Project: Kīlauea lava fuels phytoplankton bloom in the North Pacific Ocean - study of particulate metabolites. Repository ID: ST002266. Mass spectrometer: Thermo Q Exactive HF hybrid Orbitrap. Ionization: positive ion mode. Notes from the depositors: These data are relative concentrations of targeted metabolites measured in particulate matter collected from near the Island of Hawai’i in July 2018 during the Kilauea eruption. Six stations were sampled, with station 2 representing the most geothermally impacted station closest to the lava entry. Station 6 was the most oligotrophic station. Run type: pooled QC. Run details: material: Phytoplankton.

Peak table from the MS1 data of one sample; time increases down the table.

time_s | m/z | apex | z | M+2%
651 | 278.9102 | 1.0e5 | - | -
651 | 324.8431 | 9.0e4 | - | -
651 | 138.9316 | 4.9e4 | - | -
651 | 326.2688 | 3.1e4 | - | -
652 | 112.5199 | 3.1e4 | - | -
653 | 276.9332 | 3.2e4 | - | -
653 | 276.9131 | 1.5e5 | - | -
653 | 304.6902 | 4.0e4 | - | -
653 | 214.2520 | 3.8e4 | - | -
653 | 211.9884 | 3.3e4 | - | -
653 | 199.1693 | 3.1e4 | - | -
654 | 92.5228 | 3.2e4 | - | -
654 | 130.5334 | 4.1e5 | - | -
654 | 274.0894 | 3.6e4 | - | -
654 | 198.9650 | 3.2e4 | - | -
654 | 181.0714 | 3.2e4 | - | -
654 | 124.0870 | 2.4e5 | - | -
654 | 220.0782 | 8.1e4 | - | -
654 | 126.9897 | 3.6e4 | - | -
654 | 260.1132 | 3.4e4 | - | -
655 | 95.0496 | 1.5e5 | - | -
655 | 228.2321 | 7.4e4 | - | -
656 | 256.2634 | 3.5e4 | - | -
656 | 232.1695 | 6.7e4 | - | -
656 | 132.0352 | 6.4e4 | - | -
656 | 111.0238 | 4.3e4 | - | -
656 | 233.1900 | 3.6e4 | - | -
658 | 91.0547 | 6.7e5 | 1 | -
658 | 335.1254 | 2.7e5 | 1 | -
658 | 190.0498 | 2.7e5 | - | -
658 | 358.2013 | 2.3e5 | 1 | -
658 | 205.0860 | 2.1e5 | - | -
658 | 121.0286 | 7.0e4 | - | -
658 | 343.0967 | 5.9e4 | - | -
658 | 330.1698 | 5.1e4 | - | -
658 | 438.3788 | 3.6e4 | - | -
658 | 92.0374 | 3.5e5 | - | -
658 | 397.0959 | 4.7e4 | - | -
658 | 217.0753 | 3.7e4 | - | -
658 | 98.0605 | 3.3e4 | - | -
659 | 394.3525 | 5.5e4 | - | -
660 | 141.0063 | 4.1e4 | - | -
660 | 377.3261 | 3.6e4 | - | -
660 | 151.0965 | 3.4e4 | - | -
660 | 95.0496 | 1.3e5 | - | -
660 | 554.2560 | 6.4e4 | 1 | -
661 | 350.3265 | 5.8e4 | - | -
661 | 355.2816 | 5.5e4 | - | -
662 | 519.2194 | 5.9e4 | 1 | -
662 | 90.0089 | 4.7e4 | - | -
662 | 125.0452 | 6.3e4 | - | -
663 | 92.5227 | 3.1e4 | - | -
663 | 132.0351 | 6.8e4 | - | -
663 | 216.9830 | 3.1e4 | - | -
664 | 330.3365 | 1.2e5 | 1 | -
664 | 102.3010 | 3.6e4 | - | -
664 | 101.7685 | 3.6e4 | - | -
665 | 220.0784 | 9.5e4 | - | -
665 | 214.0033 | 3.2e4 | - | -
665 | 147.0736 | 4.0e4 | - | -
666 | 110.0801 | 6.8e4 | - | -
666 | 213.9219 | 4.9e4 | - | -
666 | 267.9175 | 3.4e4 | - | -
666 | 146.8863 | 4.0e4 | - | -
666 | 112.0375 | 3.3e4 | - | -
666 | 276.9332 | 3.1e4 | - | -
667 | 102.0881 | 1.6e5 | - | -
667 | 123.5452 | 1.4e5 | - | -
667 | 145.0734 | 9.8e4 | - | -
667 | 122.6181 | 9.2e4 | - | -
667 | 101.9809 | 9.1e4 | - | -
667 | 214.2536 | 6.6e4 | - | -
667 | 122.4772 | 6.3e4 | - | -
667 | 144.8920 | 5.9e4 | - | -
667 | 132.0350 | 5.4e4 | - | -
667 | 109.9608 | 4.2e4 | - | -
667 | 167.1258 | 4.2e4 | - | -
667 | 138.9332 | 3.7e4 | - | -
667 | 213.9248 | 5.7e4 | - | -
667 | 139.1034 | 5.6e4 | - | -
668 | 218.9746 | 3.1e4 | - | -
668 | 111.0238 | 3.1e4 | - | -
668 | 90.5263 | 4.0e5 | - | -
668 | 102.0892 | 8.2e4 | - | -
670 | 307.9109 | 1.2e5 | - | -
670 | 92.5227 | 3.2e4 | - | -
671 | 133.0330 | 3.3e4 | - | -
672 | 114.0916 | 3.5e5 | - | -
672 | 95.0495 | 1.0e5 | - | -
672 | 139.1050 | 3.9e4 | - | -
673 | 101.9798 | 1.8e5 | - | -
673 | 122.4757 | 1.2e5 | - | -
673 | 144.8902 | 1.1e5 | - | -
673 | 105.0450 | 1.0e5 | - | -
673 | 138.9314 | 7.0e4 | - | -
673 | 132.0351 | 6.2e4 | - | -
673 | 166.8992 | 4.6e4 | - | -
673 | 154.8883 | 3.7e4 | - | -
673 | 304.6903 | 4.5e4 | - | -
673 | 155.1066 | 3.4e4 | - | -
674 | 197.9927 | 4.8e4 | - | -
674 | 90.0087 | 3.5e4 | - | -
674 | 299.2579 | 6.3e4 | - | -
675 | 141.0220 | 3.1e4 | - | -
675 | 244.9573 | 9.0e4 | - | -
675 | 200.9913 | 4.2e4 | - | -
675 | 141.0063 | 4.0e4 | - | -
675 | 179.1258 | 3.6e4 | - | -
676 | 144.8897 | 1.1e5 | - | -
676 | 122.4754 | 1.0e5 | - | -
676 | 109.9592 | 8.8e4 | - | -
676 | 138.9311 | 6.2e4 | - | -
676 | 146.8861 | 4.4e4 | - | -
676 | 285.9837 | 3.6e4 | - | -
677 | 99.0141 | 4.5e4 | - | -
677 | 190.0581 | 3.7e4 | - | -
677 | 111.0238 | 3.4e4 | - | -
678 | 102.0879 | 1.3e5 | - | -
678 | 145.0730 | 8.0e4 | - | -
678 | 110.0804 | 6.6e4 | - | -
678 | 214.2526 | 4.9e4 | - | -
678 | 90.0088 | 4.2e4 | - | -
678 | 101.9797 | 1.6e5 | - | -
678 | 166.8986 | 4.1e4 | - | -
679 | 111.0920 | 6.2e4 | - | -
679 | 457.3497 | 4.0e4 | - | -
679 | 168.9985 | 3.2e4 | - | -
680 | 452.3945 | 6.7e4 | 1 | -
680 | 101.9810 | 4.9e4 | - | -
681 | 90.0088 | 5.3e4 | - | -
681 | 99.0140 | 5.0e4 | - | -
681 | 306.2902 | 3.6e4 | - | -
681 | 408.3683 | 1.3e5 | 1 | -
681 | 112.5199 | 4.2e4 | - | -
681 | 181.9881 | 3.5e4 | - | -
682 | 391.3415 | 8.5e4 | 1 | -
682 | 413.3236 | 7.2e4 | - | -
682 | 209.0129 | 3.1e4 | - | -
683 | 95.0496 | 1.1e5 | - | -
683 | 146.8863 | 3.3e4 | - | -
683 | 115.9643 | 3.2e4 | - | -
683 | 166.8991 | 3.1e4 | - | -
684 | 364.3421 | 7.7e4 | - | -
684 | 369.2975 | 6.8e4 | - | -
684 | 102.0916 | 1.0e5 | - | -
684 | 132.0351 | 7.9e4 | - | -
685 | 99.0139 | 4.5e4 | - | -
685 | 282.8567 | 3.3e4 | - | -
685 | 139.1041 | 3.1e4 | - | -
685 | 129.0404 | 5.9e4 | - | -
685 | 335.8597 | 4.0e4 | - | -
685 | 124.0870 | 2.5e5 | - | -
685 | 163.9907 | 3.5e4 | - | -
686 | 403.2324 | 4.0e4 | - | -
686 | 220.0791 | 3.5e4 | - | -
686 | 327.3368 | 3.2e4 | - | -
687 | 114.5586 | 2.3e5 | - | -
687 | 99.0141 | 4.5e4 | - | -
687 | 141.0063 | 3.8e4 | - | -
687 | 190.0581 | 3.3e4 | - | -
688 | 196.0066 | 3.9e4 | - | -
688 | 310.8623 | 3.9e4 | - | -
689 | 123.5505 | 1.3e5 | - | -
690 | 234.1319 | 3.6e4 | - | -
690 | 246.6589 | 2.1e5 | 2 | -
690 | 331.2842 | 1.4e5 | 1 | -
690 | 415.2363 | 6.8e4 | - | -
690 | 132.0352 | 6.6e4 | - | -
691 | 226.1456 | 1.2e5 | 2 | -
691 | 313.2736 | 9.4e4 | - | -
691 | 218.1570 | 4.7e4 | - | -
691 | 239.2368 | 4.0e4 | - | -
691 | 304.2996 | 4.0e4 | - | -
691 | 458.2109 | 3.5e4 | - | -
691 | 111.0238 | 3.6e4 | - | -
692 | 211.0038 | 3.1e4 | - | -
692 | 105.0449 | 1.0e5 | - | -
692 | 110.0803 | 4.1e4 | - | -
692 | 98.0139 | 3.3e4 | - | -
693 | 309.9079 | 1.2e5 | - | -
693 | 449.3838 | 5.0e4 | - | -
693 | 90.0089 | 4.6e4 | - | -
693 | 466.4101 | 4.2e4 | - | -
693 | 181.9880 | 3.2e4 | - | -
694 | 92.0374 | 3.7e5 | - | -
695 | 328.8368 | 5.8e4 | - | -
696 | 143.5621 | 4.8e4 | - | -
696 | 90.0083 | 4.3e4 | - | -
696 | 448.2901 | 3.9e4 | - | -
696 | 95.0495 | 1.0e5 | - | -
696 | 220.0788 | 4.0e4 | - | -
696 | 99.0556 | 3.2e4 | - | -
698 | 92.0374 | 3.8e5 | - | -
698 | 90.0088 | 3.8e4 | - | -
699 | 342.3364 | 3.6e4 | - | -
699 | 107.0607 | 3.5e4 | - | -
699 | 324.3259 | 6.9e4 | - | -
699 | 103.0343 | 3.4e4 | - | -
700 | 170.0270 | 3.5e4 | - | -
701 | 102.0916 | 1.3e5 | - | -
